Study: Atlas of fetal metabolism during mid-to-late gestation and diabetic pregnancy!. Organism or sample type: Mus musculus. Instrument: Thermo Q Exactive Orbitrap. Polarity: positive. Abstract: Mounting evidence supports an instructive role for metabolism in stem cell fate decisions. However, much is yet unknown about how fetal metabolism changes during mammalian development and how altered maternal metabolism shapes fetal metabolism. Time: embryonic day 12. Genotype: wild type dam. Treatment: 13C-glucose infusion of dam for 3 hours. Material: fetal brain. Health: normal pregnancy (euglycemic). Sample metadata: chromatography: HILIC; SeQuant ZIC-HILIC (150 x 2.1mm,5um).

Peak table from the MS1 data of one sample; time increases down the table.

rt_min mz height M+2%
12.44 285.0683 1.3e4 -
12.44 546.1571 1.2e4 -
12.44 652.2319 1.1e4 -
12.44 101.1074 1.0e4 -
12.44 439.2092 1.0e4 -
12.44 300.1936 9.6e3 -
12.44 114.0549 8.6e3 -
12.44 153.1270 8.1e3 -
12.50 304.0650 2.0e5 -
12.50 212.1297 1.2e5 -
12.50 147.0907 1.1e5 -
12.50 339.1020 1.0e5 -
12.50 212.1743 9.6e4 -
12.50 660.1705 9.6e4 -
12.50 789.2489 8.2e4 -
12.50 276.0702 6.4e4 -
12.50 194.0441 4.4e4 -
12.50 147.1390 3.9e4 -
12.50 286.0545 3.7e4 -
12.50 679.2675 3.5e4 -
12.50 317.2171 3.5e4 -
12.50 216.6310 3.5e4 -
12.50 385.2428 3.5e4 -
12.50 533.1626 2.9e4 -
12.50 811.2242 2.8e4 -
12.50 326.0889 2.7e4 -
12.50 212.0777 2.7e4 -
12.50 212.1383 2.7e4 -
12.50 658.2474 2.1e4 -
12.50 262.0496 2.1e4 -
12.50 367.1331 2.0e4 -
12.50 681.0961 1.9e4 -
12.50 833.2083 1.8e4 -
12.50 709.9320 1.6e4 -
12.50 130.1252 1.6e4 -
12.50 571.1179 1.5e4 -
12.50 712.2605 1.2e4 -
12.50 166.0491 1.1e4 -
12.50 353.2057 1.1e4 -
12.50 198.1229 1.1e4 -
12.50 394.1877 1.0e4 -
12.50 200.1276 9.6e3 -
12.50 247.1775 8.7e3 -
12.50 256.1746 8.2e3 -
12.50 213.1836 6.7e3 -
12.50 447.3451 6.5e3 -
12.55 147.1583 2.0e5 -
12.55 555.1448 1.5e5 9
12.55 360.0312 1.2e5 -
12.55 425.1383 6.6e4 -
12.55 385.0712 3.7e4 -
12.55 687.1081 3.6e4 -
12.55 492.1384 3.1e4 -
12.55 353.1176 2.9e4 -
12.55 258.0598 2.8e4 -
12.55 506.1273 2.7e4 -
12.55 401.0486 2.1e4 -
12.55 382.0130 1.7e4 -
12.55 492.1809 1.5e4 -
12.55 432.2546 1.5e4 -
12.55 186.1232 1.3e4 -
12.55 73.9023 1.2e4 -
12.55 218.1380 1.0e4 -
12.55 534.1268 1.0e4 -
12.55 250.1793 9.3e3 -
12.55 122.0599 8.1e3 -
12.60 212.0147 8.7e4 -
12.60 366.0392 8.6e4 -
12.60 174.1232 6.5e4 -
12.60 276.1947 4.4e4 -
12.60 212.1350 3.3e4 -
12.60 229.1537 2.5e4 -
12.60 382.1990 2.0e4 -
12.60 123.5942 1.8e4 -
12.60 251.1592 1.7e4 -
12.60 128.0703 1.3e4 -
12.60 348.0713 1.2e4 -
12.60 423.0304 1.1e4 -
12.60 118.0513 1.0e4 -
12.60 200.1830 9.4e3 -
12.60 242.1570 8.6e3 -
12.66 147.0677 2.6e4 -
12.66 212.0501 2.2e4 -
12.66 407.0529 1.4e4 -
12.66 151.0862 9.9e3 -
12.66 392.2859 6.5e3 -
12.71 388.0209 1.9e4 -
12.71 209.0686 1.2e4 -
12.71 264.1583 1.1e4 -
12.71 225.0514 1.0e4 -
12.77 284.1955 1.1e4 -
12.77 267.0580 9.0e3 -
12.77 570.9961 8.5e3 -
12.77 166.0971 7.7e3 -
12.77 70.0640 7.5e3 -
12.82 125.0377 1.6e4 -
12.82 219.1332 1.1e4 -
12.82 153.0905 5.9e3 -
12.88 175.1789 2.0e5 -
12.88 175.0867 5.4e4 -
